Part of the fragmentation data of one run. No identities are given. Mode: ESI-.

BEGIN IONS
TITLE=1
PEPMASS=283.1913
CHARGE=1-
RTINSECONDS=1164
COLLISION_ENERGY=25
265.181 999
239.201 727
221.190 494
228.215 467
240.872 429
228.236 383
78.997 284
99.012 278
END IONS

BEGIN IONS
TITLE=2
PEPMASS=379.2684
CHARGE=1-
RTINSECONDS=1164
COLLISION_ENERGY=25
301.236 999
297.833 539
77.557 499
87.659 478
END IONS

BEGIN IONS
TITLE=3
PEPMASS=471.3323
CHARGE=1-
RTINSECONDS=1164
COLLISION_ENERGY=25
301.214 999
255.235 507
97.065 454
455.075 451
END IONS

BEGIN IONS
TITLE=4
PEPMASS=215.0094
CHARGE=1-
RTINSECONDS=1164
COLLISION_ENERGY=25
215.009 999
182.860 12
END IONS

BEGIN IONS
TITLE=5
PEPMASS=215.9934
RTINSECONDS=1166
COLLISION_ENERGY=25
215.993 999
144.008 21
157.862 9
125.872 8
END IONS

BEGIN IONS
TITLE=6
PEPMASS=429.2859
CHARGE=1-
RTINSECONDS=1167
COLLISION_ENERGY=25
99.008 999
227.002 900
301.238 860
227.026 761
429.280 713
83.049 473
301.205 464
144.912 424
END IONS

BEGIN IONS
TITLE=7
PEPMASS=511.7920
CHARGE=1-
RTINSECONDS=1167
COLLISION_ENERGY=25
301.239 999
190.929 645
149.045 526
147.939 504
200.142 428
END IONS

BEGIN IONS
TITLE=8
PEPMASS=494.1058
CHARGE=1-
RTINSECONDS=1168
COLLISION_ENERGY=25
458.129 999
494.106 693
456.132 503
222.851 242
220.853 139
301.219 116
110.946 41
144.910 37
333.362 36
212.047 32
END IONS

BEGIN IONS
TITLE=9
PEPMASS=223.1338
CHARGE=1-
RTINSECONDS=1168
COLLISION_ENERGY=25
223.133 999
162.893 971
190.888 867
161.885 631
176.836 546
179.108 354
146.898 314
181.122 145
164.836 129
110.952 118
179.070 116
178.911 106
179.143 94
100.925 92
END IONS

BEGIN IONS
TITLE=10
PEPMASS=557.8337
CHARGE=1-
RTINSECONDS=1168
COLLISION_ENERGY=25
229.419 999
169.107 798
279.181 759
430.448 712
157.741 688
102.261 615
END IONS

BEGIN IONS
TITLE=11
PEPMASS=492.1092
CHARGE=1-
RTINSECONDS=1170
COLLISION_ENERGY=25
456.132 999
492.108 482
220.853 213
207.074 25
126.903 23
END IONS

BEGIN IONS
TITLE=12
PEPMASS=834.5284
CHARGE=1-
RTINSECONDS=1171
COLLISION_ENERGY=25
283.264 999
303.234 858
766.540 839
126.105 414
697.498 403
243.000 395
365.226 394
155.820 390
734.541 372
75.994 351
END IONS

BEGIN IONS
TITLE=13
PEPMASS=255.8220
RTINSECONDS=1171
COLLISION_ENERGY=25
219.845 999
255.822 73
112.984 23
217.849 21
END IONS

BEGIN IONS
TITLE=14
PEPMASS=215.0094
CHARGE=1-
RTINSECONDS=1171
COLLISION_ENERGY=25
215.009 999
182.859 15
END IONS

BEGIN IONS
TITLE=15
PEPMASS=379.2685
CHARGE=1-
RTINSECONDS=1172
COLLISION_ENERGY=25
301.237 999
301.200 559
341.860 408
157.571 398
259.635 376
255.413 339
98.277 323
355.508 302
END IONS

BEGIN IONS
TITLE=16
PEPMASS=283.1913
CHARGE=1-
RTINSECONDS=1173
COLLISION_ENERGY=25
265.181 999
221.190 577
239.201 481
END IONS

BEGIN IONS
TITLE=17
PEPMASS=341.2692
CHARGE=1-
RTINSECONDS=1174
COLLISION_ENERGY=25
75.008 999
297.245 460
283.264 429
281.088 405
239.042 368
227.836 235
115.920 228
222.840 213
301.211 197
341.271 193
313.241 165
137.875 153
END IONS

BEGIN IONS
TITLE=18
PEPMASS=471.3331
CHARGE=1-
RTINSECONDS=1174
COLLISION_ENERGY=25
255.232 999
113.023 680
445.043 636
306.287 631
194.034 608
110.937 598
END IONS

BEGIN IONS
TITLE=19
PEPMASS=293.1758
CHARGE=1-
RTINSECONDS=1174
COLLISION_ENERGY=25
236.105 999
293.178 702
221.154 693
220.146 159
193.159 156
208.065 155
249.186 99
END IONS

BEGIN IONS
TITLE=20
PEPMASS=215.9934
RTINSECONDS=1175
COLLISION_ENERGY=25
215.993 999
144.008 21
157.863 7
125.873 6
END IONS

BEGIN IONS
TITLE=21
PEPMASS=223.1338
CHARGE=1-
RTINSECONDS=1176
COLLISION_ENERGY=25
162.892 999
223.133 775
190.888 733
161.885 646
176.836 460
146.898 315
179.107 186
164.835 163
181.123 148
179.071 137
111.045 112
110.941 95
147.866 87
END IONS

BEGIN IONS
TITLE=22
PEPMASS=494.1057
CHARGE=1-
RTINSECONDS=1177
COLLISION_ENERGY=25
458.130 999
494.106 688
456.132 409
222.850 250
220.853 92
204.838 57
458.203 47
301.227 36
229.812 36
110.944 36
90.125 29
END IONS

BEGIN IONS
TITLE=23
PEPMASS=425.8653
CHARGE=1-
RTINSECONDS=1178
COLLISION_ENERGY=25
221.902 999
301.228 888
270.255 814
180.978 813
302.835 766
418.289 720
165.912 702
END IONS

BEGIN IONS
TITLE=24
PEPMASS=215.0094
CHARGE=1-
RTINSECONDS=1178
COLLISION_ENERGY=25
215.009 999
182.859 15
END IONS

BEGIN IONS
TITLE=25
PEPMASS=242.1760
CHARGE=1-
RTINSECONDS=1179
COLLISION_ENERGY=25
242.176 999
162.838 380
160.842 356
225.150 143
229.111 83
110.944 70
131.008 57
END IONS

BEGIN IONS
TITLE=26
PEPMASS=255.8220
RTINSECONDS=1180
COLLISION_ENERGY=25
219.845 999
255.822 65
112.984 23
END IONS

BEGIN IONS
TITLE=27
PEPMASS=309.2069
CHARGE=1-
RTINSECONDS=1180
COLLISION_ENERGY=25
293.213 999
149.097 889
301.238 757
222.850 615
301.197 497
278.918 350
170.178 320
166.854 290
136.003 262
285.032 251
END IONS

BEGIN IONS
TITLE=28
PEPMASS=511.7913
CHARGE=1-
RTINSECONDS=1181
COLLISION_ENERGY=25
227.153 999
301.229 709
170.791 384
152.949 375
326.075 369
168.097 333
76.086 310
END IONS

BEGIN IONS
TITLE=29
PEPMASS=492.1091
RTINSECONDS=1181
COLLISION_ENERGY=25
456.132 999
492.109 468
220.853 206
213.159 26
166.069 22
217.864 22
313.370 21
194.092 21
END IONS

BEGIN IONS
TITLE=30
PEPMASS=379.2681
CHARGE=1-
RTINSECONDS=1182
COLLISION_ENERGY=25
301.217 999
227.299 796
227.322 724
198.341 542
342.867 466
124.358 450
77.624 440
75.538 407
END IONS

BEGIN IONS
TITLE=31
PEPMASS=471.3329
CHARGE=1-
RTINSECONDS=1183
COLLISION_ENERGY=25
79.961 999
150.004 881
162.210 854
112.147 808
178.888 803
END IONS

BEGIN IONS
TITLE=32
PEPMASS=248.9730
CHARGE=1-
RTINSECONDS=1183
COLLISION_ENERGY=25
248.973 999
112.984 10
END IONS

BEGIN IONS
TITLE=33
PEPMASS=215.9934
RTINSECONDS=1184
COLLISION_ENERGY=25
215.993 999
144.008 26
157.862 10
125.872 7
END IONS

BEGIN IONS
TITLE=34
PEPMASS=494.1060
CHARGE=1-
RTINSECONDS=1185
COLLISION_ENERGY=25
458.130 999
494.106 573
456.133 410
222.849 206
220.854 111
458.204 50
221.903 42
301.222 38
110.949 37
END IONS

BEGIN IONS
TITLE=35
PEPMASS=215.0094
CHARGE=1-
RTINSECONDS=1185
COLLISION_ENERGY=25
215.009 999
182.859 16
END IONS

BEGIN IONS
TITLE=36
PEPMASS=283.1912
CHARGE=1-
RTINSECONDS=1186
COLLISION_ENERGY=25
265.182 999
240.870 738
239.201 607
221.191 498
110.941 446
137.143 383
223.840 367
245.114 302
END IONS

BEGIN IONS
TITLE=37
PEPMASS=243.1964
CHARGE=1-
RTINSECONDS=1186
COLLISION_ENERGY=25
243.198 999
162.838 442
225.150 299
174.956 201
115.919 165
110.024 148
164.835 143
125.097 139
229.122 117
200.056 110
181.159 86
END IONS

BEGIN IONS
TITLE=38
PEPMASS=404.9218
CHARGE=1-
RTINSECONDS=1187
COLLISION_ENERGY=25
202.928 999
301.236 814
301.199 505
331.268 474
219.845 392
END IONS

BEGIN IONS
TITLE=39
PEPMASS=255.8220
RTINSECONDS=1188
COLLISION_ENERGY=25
219.845 999
255.822 66
112.985 24
219.950 21
END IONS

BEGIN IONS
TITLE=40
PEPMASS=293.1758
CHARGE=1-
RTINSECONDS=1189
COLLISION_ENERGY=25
236.105 999
293.178 737
221.154 713
193.159 173
220.146 154
208.064 134
249.185 107
226.757 45
236.077 23
96.958 21
END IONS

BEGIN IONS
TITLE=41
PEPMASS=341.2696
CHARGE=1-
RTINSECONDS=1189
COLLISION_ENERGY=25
75.008 999
297.244 490
281.089 454
239.042 318
341.272 272
283.264 242
158.974 236
115.920 231
301.233 216
313.241 199
299.100 190
222.841 166
111.054 135
END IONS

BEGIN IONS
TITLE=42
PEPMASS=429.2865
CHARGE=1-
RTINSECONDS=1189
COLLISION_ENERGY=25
227.226 999
99.008 988
301.205 771
301.238 560
194.834 484
309.255 461
END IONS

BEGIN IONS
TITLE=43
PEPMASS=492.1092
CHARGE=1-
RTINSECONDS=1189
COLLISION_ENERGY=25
456.132 999
492.108 438
220.852 237
301.223 23
448.905 21
454.136 20
179.783 20
END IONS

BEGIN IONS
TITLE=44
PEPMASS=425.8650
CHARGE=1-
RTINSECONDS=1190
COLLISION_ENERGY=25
221.902 999
301.234 890
229.165 867
157.932 695
96.021 665
262.187 610
END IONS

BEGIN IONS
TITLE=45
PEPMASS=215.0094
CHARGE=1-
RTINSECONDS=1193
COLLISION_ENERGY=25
215.009 999
182.859 16
END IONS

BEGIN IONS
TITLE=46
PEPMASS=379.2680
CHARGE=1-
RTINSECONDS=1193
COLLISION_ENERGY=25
180.000 999
231.268 791
198.265 773
96.813 739
101.287 731
76.283 725
END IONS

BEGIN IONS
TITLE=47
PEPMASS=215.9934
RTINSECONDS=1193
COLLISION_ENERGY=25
215.993 999
144.008 21
157.862 10
125.872 9
END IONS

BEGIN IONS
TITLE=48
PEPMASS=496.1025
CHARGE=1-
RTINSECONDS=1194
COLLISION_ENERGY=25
458.129 999
496.101 953
460.126 899
222.849 220
224.846 186
301.230 155
144.911 155
183.029 132
230.888 124
END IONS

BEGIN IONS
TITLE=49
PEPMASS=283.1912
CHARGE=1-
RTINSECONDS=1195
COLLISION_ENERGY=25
240.871 999
265.181 763
239.201 670
84.970 513
218.797 490
278.736 460
99.959 441
196.249 422
183.188 399
END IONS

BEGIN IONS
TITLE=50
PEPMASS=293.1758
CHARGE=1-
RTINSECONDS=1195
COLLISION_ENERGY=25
236.105 999
221.154 703
293.178 619
220.146 170
193.159 158
208.064 128
249.184 91
236.132 30
230.120 23
221.129 21
END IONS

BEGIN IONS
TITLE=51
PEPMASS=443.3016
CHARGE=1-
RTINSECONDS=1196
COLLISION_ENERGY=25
113.023 999
301.210 353
270.278 254
357.706 219
168.059 219
174.807 210
END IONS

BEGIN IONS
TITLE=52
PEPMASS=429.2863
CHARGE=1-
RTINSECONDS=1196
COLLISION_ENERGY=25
301.230 999
99.008 762
83.049 501
361.167 379
429.287 377
197.944 345
394.724 334
368.144 289
76.959 285
END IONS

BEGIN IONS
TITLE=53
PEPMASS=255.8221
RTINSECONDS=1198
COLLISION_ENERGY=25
219.845 999
255.822 68
112.984 26
219.949 25
END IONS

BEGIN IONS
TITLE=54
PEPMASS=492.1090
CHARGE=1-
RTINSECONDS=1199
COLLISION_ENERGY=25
456.132 999
492.109 439
220.852 189
456.059 49
301.225 42
157.115 28
84.896 26
350.971 25
217.868 24
END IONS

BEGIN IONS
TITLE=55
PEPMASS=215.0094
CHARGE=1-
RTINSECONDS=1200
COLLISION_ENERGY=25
215.009 999
182.859 17
END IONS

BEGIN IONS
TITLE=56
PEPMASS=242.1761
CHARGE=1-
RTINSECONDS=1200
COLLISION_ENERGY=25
242.176 999
160.841 201
162.838 182
225.149 149
194.983 47
END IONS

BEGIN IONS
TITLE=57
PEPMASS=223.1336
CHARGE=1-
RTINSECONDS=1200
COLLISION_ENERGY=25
162.893 999
190.888 746
223.133 704
161.885 653
146.898 391
176.836 269
181.123 210
179.071 187
179.107 179
162.908 131
116.920 109
144.902 90
164.836 86
END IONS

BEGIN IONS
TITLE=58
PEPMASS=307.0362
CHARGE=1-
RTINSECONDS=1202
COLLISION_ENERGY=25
307.036 999
102.955 356
301.231 138
284.023 95
150.993 74
112.985 70
275.150 67
END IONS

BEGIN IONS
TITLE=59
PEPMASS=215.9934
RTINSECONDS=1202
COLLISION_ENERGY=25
215.993 999
144.008 23
157.862 11
125.872 8
END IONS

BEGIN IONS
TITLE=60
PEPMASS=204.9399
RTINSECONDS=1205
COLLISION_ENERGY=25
162.893 999
204.940 706
113.024 185
131.034 92
161.060 68
161.023 60
158.885 55
93.034 49
161.036 49
99.925 45
161.096 42
160.990 34
177.055 30
120.123 29
118.949 25
END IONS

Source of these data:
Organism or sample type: Mus musculus
Instrument: Thermo Q Exactive Plus Orbitrap
Material: liver
Treatment: 24 h fasting then N-acetylcysteine
Genotype: wild type
Method: negative mode, reversed phase C18
Time: 3 h NAC
Run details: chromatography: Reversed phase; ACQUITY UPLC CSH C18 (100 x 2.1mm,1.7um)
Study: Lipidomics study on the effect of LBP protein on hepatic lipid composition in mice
